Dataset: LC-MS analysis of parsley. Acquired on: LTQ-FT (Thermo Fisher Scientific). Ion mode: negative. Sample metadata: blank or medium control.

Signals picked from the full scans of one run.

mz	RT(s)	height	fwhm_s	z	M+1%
614.201	938	9.4e2	17	-	-
281.950	945	9.4e2	56	-	-
190.928	947	1.5e3	10	-	-
386.841	947	1.4e3	16	-	-
552.791	947	9.1e2	22	-	-
235.926	947	7.2e2	42	-	-
690.957	954	9.1e2	51	-	-
1105.516	954	7.5e2	45	-	-
690.932	963	8.5e2	25	-	-
690.942	985	1.0e3	86	-	-
614.185	992	1.0e3	53	-	-
1381.851	998	7.9e2	42	-	-
789.647	998	7.8e2	83	-	-
235.926	1024	7.2e2	69	-	-
690.951	1028	9.4e2	47	-	-
552.744	1034	7.9e2	19	-	-
614.170	1037	1.1e3	58	-	-
614.152	1053	9.9e2	33	-	-
299.020	1057	9.1e2	82	-	-
552.754	1061	9.4e2	113	-	-
235.926	1067	7.4e2	33	-	-
614.200	1070	8.4e2	15	-	-
552.765	1076	8.9e2	30	-	-
690.954	1076	8.1e2	22	-	-
190.928	1083	2.6e3	13	-	-
190.929	1083	2.6e3	10	-	-
386.841	1083	2.3e3	16	-	-
307.856	1083	1.1e3	13	-	-
614.178	1094	1.0e3	17	-	-
336.858	1097	2.6e3	11	-	-
386.841	1097	1.1e3	14	-	-
307.856	1097	7.9e2	14	-	-
235.926	1103	8.2e2	45	-	-
614.155	1109	1.1e3	15	-	-
690.922	1109	9.4e2	52	-	-
552.740	1109	8.6e2	41	-	-
614.131	1112	1.1e3	13	-	-
552.718	1112	8.2e2	44	-	-
299.020	1112	7.4e2	87	-	-
281.950	1119	1.0e3	184	-	-
614.145	1124	1.0e3	40	-	-
690.910	1124	9.2e2	17	-	-
235.926	1127	8.7e2	84	-	-
690.895	1132	7.9e2	16	-	-
690.931	1143	1.0e3	22	-	-
1381.844	1143	7.1e2	19	-	-
614.173	1146	9.7e2	30	-	-
552.755	1146	7.7e2	30	-	-
690.939	1149	9.7e2	27	-	-
552.750	1151	8.9e2	17	-	-
614.165	1154	1.1e3	38	-	-
614.197	1157	9.9e2	13	-	-
235.926	1165	8.5e2	75	-	-
690.949	1170	1.0e3	21	-	-
552.766	1172	8.1e2	61	-	-
552.775	1172	7.8e2	49	-	-
614.186	1175	9.3e2	53	-	-
614.197	1180	1.1e3	18	-	-
690.971	1180	9.5e2	21	-	-
690.951	1197	9.3e2	23	-	-
190.929	1199	1.3e3	12	-	-
190.928	1199	1.1e3	37	-	-
346.056	1206	1.4e3	9	-	-
614.156	1206	1.1e3	75	-	-
552.742	1206	8.7e2	34	-	-
1105.466	1206	7.5e2	88	-	-
614.144	1222	1.0e3	18	-	-
789.610	1222	7.4e2	30	-	-
690.897	1230	7.5e2	24	-	-
299.020	1239	1.2e3	138	-	-
789.628	1242	7.3e2	86	-	-
336.858	1250	1.9e3	21	-	-
190.929	1250	1.5e3	26	-	-
190.928	1250	1.4e3	12	-	-
307.856	1250	8.8e2	12	-	-
235.926	1250	8.3e2	89	-	-
281.950	1257	1.5e3	87	-	-
552.748	1257	7.6e2	44	-	-
690.927	1259	1.1e3	75	-	-
614.177	1271	1.0e3	12	-	-
690.944	1274	1.0e3	32	-	-
614.166	1276	1.1e3	41	-	-
690.918	1282	8.7e2	44	-	-
552.768	1291	7.2e2	17	-	-
552.756	1307	8.1e2	74	-	-
307.856	1311	2.0e3	14	-	-
690.918	1311	1.2e3	30	-	-
352.853	1311	1.1e3	14	-	-
235.926	1318	9.3e2	45	-	-
614.160	1324	9.2e2	16	-	-
235.926	1330	7.6e2	27	-	-
307.856	1337	1.1e3	12	-	-
614.179	1348	1.1e3	25	-	-
552.763	1348	8.1e2	19	-	-
614.192	1363	1.2e3	17	-	-
690.963	1363	1.1e3	34	-	-
552.774	1363	1.1e3	21	-	-
690.932	1368	1.0e3	51	-	-
552.751	1371	8.2e2	44	-	-
1105.476	1374	8.0e2	26	-	-
552.762	1381	7.8e2	35	-	-
1105.498	1385	7.2e2	31	-	-
789.654	1388	7.8e2	21	-	-
336.858	1395	2.3e3	25	-	-
307.855	1395	9.7e2	14	-	-
614.184	1402	1.2e3	48	-	-
235.926	1402	7.8e2	79	-	-
281.950	1410	2.1e3	166	1	10
690.931	1413	1.3e3	14	-	-
614.163	1413	1.2e3	17	-	-
552.747	1413	1.1e3	17	-	-
789.633	1413	7.7e2	31	-	-
1105.471	1413	7.3e2	14	-	-
614.151	1419	1.1e3	56	-	-
552.736	1419	9.7e2	48	-	-
253.955	1423	8.1e2	101	-	-
1105.486	1427	7.9e2	28	-	-
235.926	1427	7.7e2	34	-	-
690.904	1441	1.1e3	35	-	-
614.139	1441	9.9e2	28	-	-
552.720	1441	8.3e2	31	-	-
1105.450	1444	7.2e2	39	-	-
690.918	1454	1.0e3	35	-	-
299.979	1458	8.5e2	59	-	-
552.745	1462	8.9e2	21	-	-
1105.473	1465	7.7e2	35	-	-
614.184	1472	1.1e3	17	-	-
552.767	1472	8.9e2	10	-	-
317.945	1479	7.8e2	205	-	-
552.757	1486	1.1e3	24	-	-
253.955	1486	8.8e2	46	-	-
373.997	1486	8.2e2	139	-	-
331.932	1486	8.0e2	298	-	-
690.907	1493	1.1e3	21	-	-
614.155	1496	1.1e3	24	-	-
690.923	1496	1.1e3	21	-	-
235.926	1496	7.7e2	104	-	-
552.749	1503	8.6e2	31	-	-
690.940	1507	1.3e3	46	-	-
614.173	1510	1.5e3	39	-	-
273.021	1510	7.2e2	108	-	-
299.979	1514	1.0e3	163	-	-
253.955	1518	8.7e2	114	-	-
190.929	1521	7.6e2	28	-	-
614.144	1531	1.2e3	20	-	-
552.729	1531	9.5e2	20	-	-
252.996	1545	7.3e2	38	-	-
299.020	1552	2.5e3	281	-	-
281.950	1552	2.3e3	117	-	-
614.154	1552	1.3e3	73	-	-
552.737	1555	1.2e3	38	-	-
190.928	1555	8.8e2	24	-	-
690.917	1559	1.4e3	21	-	-
190.928	1559	9.4e2	17	-	-
336.858	1559	8.0e2	14	-	-
273.021	1559	7.5e2	52	-	-
614.139	1566	8.5e2	31	-	-
1105.449	1566	8.3e2	24	-	-
690.933	1573	1.2e3	14	-	-
789.637	1573	8.5e2	24	-	-
614.164	1576	1.3e3	38	-	-
552.751	1576	1.0e3	28	-	-
614.183	1586	1.2e3	41	-	-
614.173	1590	1.1e3	35	-	-
552.758	1590	8.8e2	42	-	-
690.954	1611	1.2e3	24	-	-
235.926	1642	7.6e2	23	-	-
614.145	1644	1.3e3	14	-	-
690.915	1644	1.3e3	11	-	-
552.732	1644	9.6e2	36	-	-
1381.817	1651	8.2e2	33	-	-
614.170	1653	1.1e3	8	-	-
552.756	1653	7.3e2	25	-	-
690.925	1667	1.2e3	68	-	-
235.926	1673	7.7e2	34	-	-
614.146	1676	1.3e3	22	-	-
690.913	1676	1.1e3	16	-	-
552.734	1676	1.0e3	16	-	-
789.615	1678	9.2e2	50	-	-
1105.450	1680	8.2e2	62	-	-
1381.797	1680	7.9e2	17	-	-
235.926	1683	9.2e2	31	-	-
614.133	1686	9.9e2	17	-	-
690.897	1686	9.6e2	14	-	-
614.155	1695	1.3e3	27	-	-
281.950	1712	1.2e3	83	-	-
235.926	1712	9.9e2	52	-	-
614.176	1729	1.2e3	26	-	-
690.946	1729	1.1e3	18	-	-
552.759	1729	8.6e2	31	-	-
1343.902	1729	7.1e2	337	-	-
614.165	1734	1.4e3	62	-	-
614.201	1739	1.2e3	14	-	-
552.778	1742	9.6e2	16	-	-
552.768	1745	1.2e3	54	-	-
789.660	1745	8.7e2	34	-	-
190.928	1751	1.3e3	16	-	-
1105.511	1751	7.8e2	30	-	-
614.184	1761	1.3e3	32	-	-
690.956	1761	1.2e3	34	-	-
614.172	1776	1.2e3	31	-	-
552.758	1776	8.7e2	16	-	-
1381.846	1776	7.6e2	53	-	-
1381.824	1786	8.2e2	29	-	-
1105.471	1786	8.1e2	36	-	-
1105.486	1792	8.2e2	80	-	-
789.642	1792	8.2e2	14	-	-
614.164	1795	1.5e3	27	-	-
552.749	1795	1.2e3	39	-	-
690.953	1808	1.2e3	21	-	-
789.659	1808	8.1e2	23	-	-
1105.506	1808	7.5e2	23	-	-
690.933	1812	1.3e3	20	-	-
235.926	1812	9.9e2	75	-	-
614.185	1818	1.3e3	12	-	-
552.766	1818	1.0e3	26	-	-
281.950	1826	8.0e2	106	-	-
614.137	1833	1.1e3	25	-	-
552.725	1833	9.5e2	18	-	-
789.602	1833	7.3e2	27	-	-
219.846	1836	7.1e2	132	-	-
690.940	1838	1.1e3	27	-	-
235.926	1853	1.0e3	43	-	-
614.182	1856	1.2e3	15	-	-
690.906	1860	1.1e3	15	-	-
552.774	1868	8.9e2	21	-	-
614.165	1874	1.1e3	24	-	-
690.935	1874	9.8e2	9	-	-
552.745	1874	8.0e2	15	-	-
1381.828	1874	7.8e2	15	-	-
614.121	1880	9.6e2	23	-	-
614.135	1885	1.2e3	16	-	-
552.722	1885	9.7e2	10	-	-
789.598	1885	7.4e2	10	-	-
235.926	1887	9.3e2	60	-	-
690.906	1903	1.2e3	36	-	-
552.724	1906	1.0e3	30	-	-
1105.422	1908	8.5e2	15	-	-
552.715	1913	7.1e2	9	-	-
614.153	1921	1.4e3	23	-	-
235.926	1921	9.0e2	38	-	-
690.916	1924	1.3e3	23	-	-
789.615	1924	9.3e2	21	-	-
614.149	1929	1.4e3	32	-	-
552.736	1938	1.1e3	50	-	-
614.172	1943	1.1e3	20	-	-
235.926	1947	9.6e2	61	-	-
1105.456	1953	8.9e2	47	-	-
190.928	1955	8.2e2	11	-	-
552.725	1960	9.7e2	14	-	-
190.929	1964	2.3e3	17	-	-
552.750	1967	1.1e3	23	-	-
789.618	1972	8.9e2	17	-	-
614.158	1978	1.1e3	24	-	-
614.138	1980	1.2e3	28	-	-
789.599	1980	8.0e2	21	-	-
1105.429	1980	7.5e2	15	-	-
614.161	1990	1.4e3	10	-	-
690.930	1990	1.2e3	22	-	-
789.632	1990	8.0e2	20	-	-
235.926	1992	9.1e2	43	-	-
614.120	1998	1.1e3	37	-	-
789.610	2000	7.6e2	27	-	-
235.926	2004	8.5e2	15	-	-
690.889	2004	7.7e2	16	-	-
1381.763	2012	8.5e2	66	-	-
690.897	2034	1.3e3	54	-	-
614.137	2037	1.4e3	40	-	-
552.725	2037	1.0e3	51	-	-
1381.786	2037	1.0e3	31	-	-
502.480	2037	8.1e2	17	-	-
1105.442	2039	1.0e3	34	-	-
789.612	2039	8.7e2	49	-	-
299.020	2042	1.1e3	29	-	-
327.034	2042	1.1e3	11	-	-
281.950	2042	9.8e2	29	-	-
309.963	2042	8.6e2	17	-	-
789.596	2042	8.4e2	51	-	-
552.717	2045	1.0e3	59	-	-
1105.422	2045	8.8e2	48	-	-
690.886	2052	1.0e3	37	-	-
552.710	2052	7.4e2	23	-	-
614.123	2054	1.1e3	24	-	-
1105.389	2060	8.0e2	34	-	-
614.162	2071	1.5e3	25	-	-
690.931	2071	1.3e3	25	-	-
552.758	2076	1.0e3	9	-	-
190.928	2085	2.0e3	10	-	-
190.929	2085	1.4e3	13	-	-
235.926	2096	9.0e2	99	-	-
789.621	2096	8.4e2	42	-	-
614.151	2100	1.4e3	31	-	-
552.737	2100	1.1e3	26	-	-
614.143	2109	1.1e3	11	-	-
690.910	2109	1.1e3	9	-	-
614.168	2113	1.3e3	14	-	-
552.752	2115	1.0e3	14	-	-
789.640	2115	7.7e2	11	-	-
1105.464	2118	8.4e2	56	-	-
614.131	2125	1.2e3	19	-	-
190.928	2125	9.1e2	10	-	-
190.929	2125	8.2e2	10	-	-
552.725	2127	1.0e3	23	-	-
235.926	2127	9.2e2	100	-	-
614.140	2130	1.3e3	39	-	-
789.601	2132	8.0e2	25	-	-
614.120	2134	1.1e3	16	-	-
614.163	2145	8.7e2	8	-	-
789.610	2154	8.8e2	18	-	-
1105.437	2156	8.4e2	45	-	-
614.153	2159	1.5e3	27	-	-
690.921	2159	1.5e3	27	-	-
552.737	2159	1.1e3	27	-	-
1381.804	2159	8.3e2	35	-	-
502.488	2159	7.3e2	32	-	-
921.217	2159	7.2e2	21	-	-
690.936	2164	1.2e3	35	-	-
690.902	2174	1.1e3	11	-	-
614.170	2184	1.2e3	32	-	-
789.645	2184	9.2e2	11	-	-
1105.490	2184	7.8e2	20	-	-
690.944	2186	1.2e3	12	-	-
552.753	2186	1.0e3	45	-	-
235.926	2189	8.5e2	88	-	-
1381.831	2191	9.0e2	26	-	-
614.147	2194	1.0e3	8	-	-
690.929	2201	1.3e3	65	-	-
614.161	2201	1.2e3	27	-	-
789.633	2201	8.7e2	36	-	-
1381.803	2204	8.4e2	22	-	-
1105.450	2204	8.0e2	24	-	-
552.743	2208	9.8e2	62	-	-
789.618	2208	8.9e2	22	-	-
219.845	2210	7.6e2	108	-	-
614.126	2218	1.6e3	15	-	-
614.138	2220	1.3e3	27	-	-
552.726	2220	1.1e3	25	-	-
1381.829	2230	8.3e2	11	-	-
235.926	2230	8.0e2	37	-	-
219.845	2233	7.4e2	45	-	-
519.715	2240	7.3e2	518	-	-
614.134	2244	1.2e3	10	-	-
690.900	2244	1.1e3	19	-	-
552.718	2244	9.5e2	13	-	-
789.596	2244	8.2e2	16	-	-
552.735	2251	1.0e3	13	-	-
614.162	2256	1.3e3	13	-	-
1105.467	2261	9.6e2	70	-	-
235.926	2268	7.9e2	31	-	-
614.149	2277	1.4e3	21	-	-
690.916	2277	1.4e3	83	-	-
552.736	2277	1.2e3	23	-	-
1381.802	2280	9.6e2	52	-	-
219.845	2280	7.2e2	79	-	-
614.139	2287	1.2e3	26	-	-
552.728	2287	9.4e2	21	-	-
614.169	2292	1.1e3	14	-	-
552.746	2296	1.3e3	72	-	-
1381.826	2296	9.8e2	24	-	-
789.617	2301	9.6e2	78	-	-
190.928	2301	8.5e2	15	-	-
614.162	2304	1.5e3	28	-	-
235.926	2304	7.2e2	37	-	-
789.628	2308	1.1e3	60	-	-
690.901	2311	1.2e3	14	-	-
520.466	2311	8.9e2	732	-	-
552.720	2311	8.8e2	24	-	-
1065.995	2311	8.5e2	18	-	-
517.969	2311	7.4e2	726	-	-
614.176	2313	1.3e3	10	-	-
552.735	2321	1.1e3	29	-	-
345.469	2331	7.2e2	13	-	-
789.608	2334	9.9e2	31	-	-
235.926	2334	8.4e2	16	-	-
614.171	2337	1.2e3	14	-	-
614.153	2340	1.3e3	26	-	-
614.162	2349	1.5e3	23	-	-
690.939	2357	1.3e3	44	-	-
480.494	2360	1.1e3	894	-	-
1105.499	2360	9.2e2	29	-	-
614.195	2362	1.2e3	11	-	-
552.774	2362	9.9e2	14	-	-
519.965	2368	1.2e3	25	-	-
789.641	2368	9.9e2	58	-	-
1381.855	2368	9.6e2	29	-	-
219.846	2368	8.3e2	113	-	-
690.925	2374	1.2e3	23	-	-
690.953	2386	1.4e3	40	-	-
502.518	2386	7.2e2	19	-	-
552.774	2391	9.9e2	14	-	-
345.482	2398	7.2e2	28	-	-
552.747	2402	1.3e3	11	-	-
1105.507	2404	1.0e3	58	-	-
1105.534	2407	9.1e2	29	-	-
552.764	2416	1.3e3	42	-	-
690.956	2421	1.3e3	24	-	-
614.153	2425	1.3e3	17	-	-
552.739	2425	1.1e3	15	-	-
789.624	2425	9.3e2	27	-	-
502.491	2425	7.2e2	17	-	-
